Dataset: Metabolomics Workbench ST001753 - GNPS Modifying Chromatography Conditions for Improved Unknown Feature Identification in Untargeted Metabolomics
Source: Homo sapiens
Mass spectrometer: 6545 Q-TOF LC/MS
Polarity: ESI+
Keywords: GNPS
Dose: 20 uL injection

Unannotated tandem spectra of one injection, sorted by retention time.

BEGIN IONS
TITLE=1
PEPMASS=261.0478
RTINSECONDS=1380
135.1131 100
143.1026 35
135.1459 7
135.1657 4
END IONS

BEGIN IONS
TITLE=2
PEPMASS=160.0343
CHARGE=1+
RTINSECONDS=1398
100.0755 100
130.0663 98
71.0710 57
70.0633 47
72.0792 44
57.0577 29
92.0475 26
86.0376 16
100.1175 4
END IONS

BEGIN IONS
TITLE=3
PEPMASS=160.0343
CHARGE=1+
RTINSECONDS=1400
44.0501 100
100.0740 43
160.0329 38
60.0815 34
END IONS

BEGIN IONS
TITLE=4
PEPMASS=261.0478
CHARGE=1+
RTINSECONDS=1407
173.0146 100
69.0697 58
261.0490 43
END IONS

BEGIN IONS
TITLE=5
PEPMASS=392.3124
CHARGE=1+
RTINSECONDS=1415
392.3107 100
262.1774 26
276.1917 17
234.1436 11
81.0174 11
97.0630 10
250.1711 10
94.0219 10
333.3487 8
121.1010 7
160.0335 6
346.2607 6
263.1884 6
323.9471 5
334.1885 4
305.2630 4
175.1137 4
374.2057 4
185.9575 3
178.0061 3
262.2968 2
221.1700 2
256.0670 1
206.1436 1
341.2448 1
262.2349 1
END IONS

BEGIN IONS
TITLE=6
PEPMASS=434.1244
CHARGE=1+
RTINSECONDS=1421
160.0333 100
297.0787 15
434.1256 13
298.0787 3
185.9590 2
376.3270 2
287.0851 2
366.0700 2
162.0496 1
161.0306 1
85.1008 1
END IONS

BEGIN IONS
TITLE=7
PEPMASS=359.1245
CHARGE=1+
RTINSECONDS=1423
359.1243 100
341.1125 12
129.0533 10
162.0466 6
134.0920 6
207.0924 6
324.2096 6
239.0966 5
252.1930 4
69.0686 4
222.0753 4
277.2147 3
267.1212 3
221.0875 3
45.0449 2
323.0964 2
197.0772 1
END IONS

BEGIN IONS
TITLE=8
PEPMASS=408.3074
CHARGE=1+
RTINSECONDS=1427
81.0190 100
408.3063 91
250.1747 90
253.1163 43
122.0565 35
242.1141 34
178.1244 33
180.1032 30
221.1753 28
195.1213 27
133.0847 24
254.1039 23
163.0746 23
146.9817 23
45.0456 22
134.0895 22
45.0347 22
215.1267 21
207.1580 21
251.1730 19
117.0897 18
103.0387 17
94.0261 17
147.0663 14
160.0363 14
109.0474 14
125.0205 13
150.0878 13
END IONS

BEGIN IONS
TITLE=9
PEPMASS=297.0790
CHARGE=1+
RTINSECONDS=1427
160.0339 100
162.0504 21
73.0409 13
212.9967 8
251.0288 7
161.0362 6
106.0643 5
127.0720 5
67.0524 5
107.9662 4
160.0723 3
142.1224 2
160.2088 2
129.0697 2
73.0730 1
END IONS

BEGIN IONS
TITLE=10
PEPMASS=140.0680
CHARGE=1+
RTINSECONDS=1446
96.0793 100
140.0664 90
112.0768 56
81.0561 39
71.0596 9
END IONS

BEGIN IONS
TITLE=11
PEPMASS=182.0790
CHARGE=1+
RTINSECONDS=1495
123.0437 100
119.0489 73
136.0753 62
91.0535 56
95.0490 24
55.0562 9
97.0527 8
108.0568 4
84.0796 4
118.0627 2
164.0654 2
119.0952 2
END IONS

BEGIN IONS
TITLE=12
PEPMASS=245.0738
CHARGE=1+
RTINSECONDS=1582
184.0895 100
245.0719 85
199.0508 23
122.0578 19
71.0465 19
132.0627 15
228.2258 12
143.0321 11
184.1301 4
END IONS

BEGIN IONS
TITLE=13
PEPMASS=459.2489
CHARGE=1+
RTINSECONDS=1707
45.0454 100
141.0643 12
295.1677 11
340.0398 8
45.0230 7
340.8120 7
181.0935 6
72.0779 6
117.0538 6
441.7962 5
352.3182 5
81.9786 4
376.9865 4
396.0223 4
336.3226 4
93.0699 3
311.0429 3
415.2101 3
391.0124 2
292.2290 2
341.1870 2
59.0601 2
111.0777 2
235.1291 1
END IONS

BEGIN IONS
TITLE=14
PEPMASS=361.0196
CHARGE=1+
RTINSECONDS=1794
361.0176 100
171.1078 12
275.0176 9
282.2457 4
268.3012 4
233.0857 3
116.0660 3
116.0501 2
256.9793 1
END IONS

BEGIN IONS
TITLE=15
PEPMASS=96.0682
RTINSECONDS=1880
81.0449 100
54.0341 22
96.0686 13
92.0574 1
END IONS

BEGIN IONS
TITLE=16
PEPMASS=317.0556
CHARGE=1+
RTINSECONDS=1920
317.0543 100
271.0500 77
213.0443 27
299.0420 15
243.0574 6
169.0539 5
258.0366 4
289.0610 3
255.0520 3
171.0343 2
282.2758 1
43.0175 1
270.2810 1
219.1354 1
300.0449 1
227.0588 1
195.0287 1
272.0527 1
END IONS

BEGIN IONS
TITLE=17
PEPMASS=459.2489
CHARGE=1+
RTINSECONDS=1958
45.0450 100
119.0858 16
203.1070 14
137.0947 11
214.1412 9
135.0808 8
226.0500 8
140.0780 6
165.0916 6
147.0776 6
112.0437 6
311.2944 5
89.0567 4
415.2224 4
45.0688 3
161.0114 3
282.1412 3
319.0705 2
148.0954 2
203.1476 1
442.2249 1
END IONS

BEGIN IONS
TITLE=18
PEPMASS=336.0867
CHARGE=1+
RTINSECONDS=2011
104.1069 100
202.9782 27
86.0977 27
184.9644 22
262.0511 13
336.0888 9
182.0835 9
54.9104 5
133.1040 4
60.0820 4
318.2352 3
203.9734 3
190.2432 3
119.0831 3
181.0174 3
137.0960 2
181.1187 2
71.0858 2
182.1539 1
67.0543 1
69.0676 1
121.0995 1
318.0674 1
218.1167 1
95.0864 1
135.0079 1
318.7421 1
240.9957 1
END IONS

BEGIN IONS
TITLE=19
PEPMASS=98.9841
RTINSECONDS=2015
80.9735 100
98.9836 12
62.9638 11
42.0341 2
END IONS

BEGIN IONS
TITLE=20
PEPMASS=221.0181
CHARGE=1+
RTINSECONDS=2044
45.0338 100
95.0859 41
176.1463 37
65.0392 33
203.1287 26
END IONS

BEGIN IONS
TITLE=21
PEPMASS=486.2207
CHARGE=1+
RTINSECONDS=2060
258.1084 100
104.1073 42
259.1102 11
45.0433 5
241.2177 3
184.0749 2
390.2089 2
258.3134 1
280.0880 1
481.7150 1
END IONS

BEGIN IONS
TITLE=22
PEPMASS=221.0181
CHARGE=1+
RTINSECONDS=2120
120.0794 100
45.0327 71
221.0185 69
105.0671 58
81.0689 42
206.1534 37
121.0983 15
120.1053 4
END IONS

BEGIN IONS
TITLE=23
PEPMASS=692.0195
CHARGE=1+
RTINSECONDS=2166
692.0183 100
347.0173 81
648.0255 42
586.0223 24
630.0118 16
574.0211 14
293.0933 10
587.0302 10
371.0248 9
604.0461 9
589.0184 9
543.0375 8
202.1049 7
542.0273 7
498.0408 6
453.2457 5
545.0174 5
159.0282 5
355.0096 5
585.0153 5
483.0278 5
649.0253 5
346.0060 5
650.1526 4
58.0659 4
444.9825 4
460.0054 4
585.2726 3
END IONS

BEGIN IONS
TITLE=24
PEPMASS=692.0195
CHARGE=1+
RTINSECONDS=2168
347.0167 100
692.0185 98
648.0237 64
586.0246 56
604.0396 29
472.0583 22
587.0191 17
215.0470 17
630.0229 17
303.0271 17
472.0760 16
199.1259 14
542.0358 13
589.0203 12
84.9576 12
516.0568 11
302.0119 10
473.0607 10
187.0515 9
558.0232 9
631.0064 8
649.0372 8
346.0099 8
498.0323 7
585.0367 7
429.0211 7
527.0048 7
473.0147 7
END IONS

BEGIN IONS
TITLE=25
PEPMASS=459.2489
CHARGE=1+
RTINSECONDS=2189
45.0453 100
119.0842 22
441.7929 9
119.0653 8
135.0774 8
281.1305 6
117.0670 5
89.0601 4
185.1539 3
214.1446 3
114.0886 2
442.7984 2
206.1234 2
385.8189 2
380.7909 1
END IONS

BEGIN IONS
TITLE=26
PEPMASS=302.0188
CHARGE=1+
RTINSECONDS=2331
199.0163 100
186.0078 83
112.1001 67
70.0642 47
156.9823 42
136.9918 39
168.0312 38
215.0470 37
284.2921 30
97.0734 30
111.0905 30
212.0232 29
193.1737 29
133.0871 27
183.9925 26
229.9949 24
196.0207 24
155.9954 24
155.0220 24
267.1903 21
258.0339 20
171.0178 20
200.0205 18
71.0668 18
258.2753 15
256.2571 15
213.1576 14
167.0258 13
END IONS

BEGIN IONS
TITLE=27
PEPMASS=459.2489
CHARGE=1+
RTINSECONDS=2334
45.0455 100
119.0863 31
441.7932 18
299.1226 18
415.2158 3
45.0704 3
346.9814 3
175.0573 2
253.1388 2
370.1580 1
228.1193 1
119.1277 1
END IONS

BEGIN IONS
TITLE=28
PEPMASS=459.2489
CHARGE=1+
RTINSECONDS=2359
45.0450 100
119.0852 16
356.9449 12
400.9266 11
135.0818 8
443.0292 6
133.9476 5
441.7972 4
44.9817 3
356.9045 3
369.2825 3
281.1359 3
43.0180 2
399.6957 2
119.1057 2
120.0903 2
45.0713 1
376.8365 1
368.8148 1
END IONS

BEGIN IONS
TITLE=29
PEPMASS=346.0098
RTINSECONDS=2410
112.0996 100
258.0283 74
113.1073 54
199.0142 49
302.0157 49
243.0056 41
127.0080 32
186.0076 28
168.0343 26
187.0485 26
155.0266 25
214.0391 23
112.9914 22
285.0121 19
212.0219 19
186.0391 17
259.0339 16
303.0242 16
111.0894 16
183.9930 15
213.0273 14
98.0590 13
200.9714 13
257.0206 12
110.9777 12
173.0312 12
98.0796 11
298.3062 11
END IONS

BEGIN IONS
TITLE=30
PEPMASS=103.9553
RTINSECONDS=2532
45.0585 100
74.0601 86
60.0796 59
57.0319 7
END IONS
